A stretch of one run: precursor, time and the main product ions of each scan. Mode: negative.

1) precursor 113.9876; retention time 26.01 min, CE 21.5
strong (>30%): 68.9942 69.9976
medium (5-30%): 97.9298 113.9876
weak (<5%): 59.0485 70.0286

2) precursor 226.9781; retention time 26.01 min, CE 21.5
strong (>30%): 112.9842
medium (5-30%): 68.9942
weak (<5%): 158.9755

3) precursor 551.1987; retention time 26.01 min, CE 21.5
strong (>30%): 112.9842
medium (5-30%): 68.9942

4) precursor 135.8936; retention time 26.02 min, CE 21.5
strong (>30%): 135.8936
medium (5-30%): 71.1821
weak (<5%): 54.2587 59.6150 71.1766 71.1855 71.1892 93.0331 98.6963

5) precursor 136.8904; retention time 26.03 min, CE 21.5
strong (>30%): 136.8905
medium (5-30%): 93.0331
weak (<5%): 82.9380 108.0204 108.8985

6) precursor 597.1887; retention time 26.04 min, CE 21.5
strong (>30%): 115.9193 158.9744
medium (5-30%): 100.9321 112.9841

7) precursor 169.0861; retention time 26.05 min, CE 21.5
strong (>30%): 125.0959 169.0858
medium (5-30%): 71.0486 97.0645 125.0594 134.8639
weak (<5%): 55.9884 73.8931 83.0489

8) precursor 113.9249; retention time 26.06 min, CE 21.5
strong (>30%): 68.9942 69.9976 113.9249
medium (5-30%): 97.9300
weak (<5%): 54.0251 57.0330 59.0484 70.0284

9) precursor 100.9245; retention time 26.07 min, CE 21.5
strong (>30%): 100.9246
weak (<5%): 57.0329

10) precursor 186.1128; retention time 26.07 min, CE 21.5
strong (>30%): 125.0959 142.8970 158.8920 186.1127
medium (5-30%): 139.8884 141.9039
weak (<5%): 97.9140 115.9191 127.8885 140.8982 142.0943 142.1219 156.8933 169.0853

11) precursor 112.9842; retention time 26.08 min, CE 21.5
strong (>30%): 68.9942
medium (5-30%): 112.9842
weak (<5%): 59.0487

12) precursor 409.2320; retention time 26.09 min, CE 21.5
strong (>30%): 71.0357 163.0325
medium (5-30%): 65.9950 73.0477 112.9847

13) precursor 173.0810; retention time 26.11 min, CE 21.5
strong (>30%): 111.0801 173.0810
medium (5-30%): 129.8780
weak (<5%): 59.0122 69.0734 72.8747 99.9243 112.0832 116.9271 127.1117 129.0542 129.0905 139.0698 155.8864 156.8934

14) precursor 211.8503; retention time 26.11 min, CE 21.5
strong (>30%): 179.8583 180.8584
medium (5-30%): 118.9230 211.8485
weak (<5%): 167.1067

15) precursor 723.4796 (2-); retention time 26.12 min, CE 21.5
strong (>30%): 279.2329 415.2253
medium (5-30%): 152.9948 280.2364 416.2287 592.3636 723.4810 1167.7256 1168.7238
weak (<5%): 281.2473 592.8647 751.4903

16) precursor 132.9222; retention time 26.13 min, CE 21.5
strong (>30%): 115.9193
medium (5-30%): 100.9322 132.9220
weak (<5%): 116.9196

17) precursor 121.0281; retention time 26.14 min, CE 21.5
strong (>30%): 121.0281
medium (5-30%): 94.0284
weak (<5%): 83.9889

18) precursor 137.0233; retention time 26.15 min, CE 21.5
strong (>30%): 93.0331 137.0231
medium (5-30%): 79.8825 108.0205

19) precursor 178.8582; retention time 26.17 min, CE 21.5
strong (>30%): 178.8576
weak (<5%): 59.0121 71.0123 89.0230 135.0437 161.8846 161.9053 162.8896

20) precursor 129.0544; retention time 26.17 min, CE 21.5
strong (>30%): 85.0280 99.9242
medium (5-30%): 63.0744 101.0229 129.0542

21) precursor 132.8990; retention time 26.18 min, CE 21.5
strong (>30%): 115.9194
medium (5-30%): 100.9322 132.8991
weak (<5%): 116.9195

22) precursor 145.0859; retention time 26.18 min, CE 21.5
strong (>30%): 100.9322 115.9193
medium (5-30%): 83.0487 101.0594 101.9322 116.9193
weak (<5%): 99.0801 99.9244 116.9270 145.0860

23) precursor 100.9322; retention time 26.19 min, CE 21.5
strong (>30%): 100.9321
weak (<5%): 83.9296

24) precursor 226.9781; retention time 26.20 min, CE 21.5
strong (>30%): 112.9842
medium (5-30%): 68.9944
weak (<5%): 158.9751 164.8951 209.1185

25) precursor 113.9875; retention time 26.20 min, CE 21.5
strong (>30%): 68.9943 69.9976
medium (5-30%): 59.0487 97.9299 113.9874
weak (<5%): 56.0504 57.0331 70.0282 71.0520

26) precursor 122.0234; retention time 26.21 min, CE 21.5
strong (>30%): 94.0284 122.0234
medium (5-30%): 70.8964 120.1037

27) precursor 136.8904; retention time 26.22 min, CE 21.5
strong (>30%): 136.8905
weak (<5%): 93.0331 99.9242

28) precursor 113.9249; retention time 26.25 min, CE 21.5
strong (>30%): 68.9942 69.9976 113.9249
medium (5-30%): 97.9299
weak (<5%): 57.0329 59.0487 70.0286

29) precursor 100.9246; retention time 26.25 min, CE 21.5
strong (>30%): 100.9246
medium (5-30%): 69.0358 69.0400
weak (<5%): 57.0331

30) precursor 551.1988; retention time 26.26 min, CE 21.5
strong (>30%): 112.9842
medium (5-30%): 68.9942

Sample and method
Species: Solanum lycopersicum
MS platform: Thermo Q Exactive Plus Orbitrap
Study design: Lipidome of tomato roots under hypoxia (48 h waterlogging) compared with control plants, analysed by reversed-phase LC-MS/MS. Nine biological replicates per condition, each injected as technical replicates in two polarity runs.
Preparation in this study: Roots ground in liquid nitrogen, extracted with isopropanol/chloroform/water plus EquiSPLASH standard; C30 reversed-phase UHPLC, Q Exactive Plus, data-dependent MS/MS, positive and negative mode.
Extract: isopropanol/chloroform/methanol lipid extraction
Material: roots
Strain: Moneymaker
Method: C30 reversed phase, negative mode
Treatment: control (no waterlogging)
Study: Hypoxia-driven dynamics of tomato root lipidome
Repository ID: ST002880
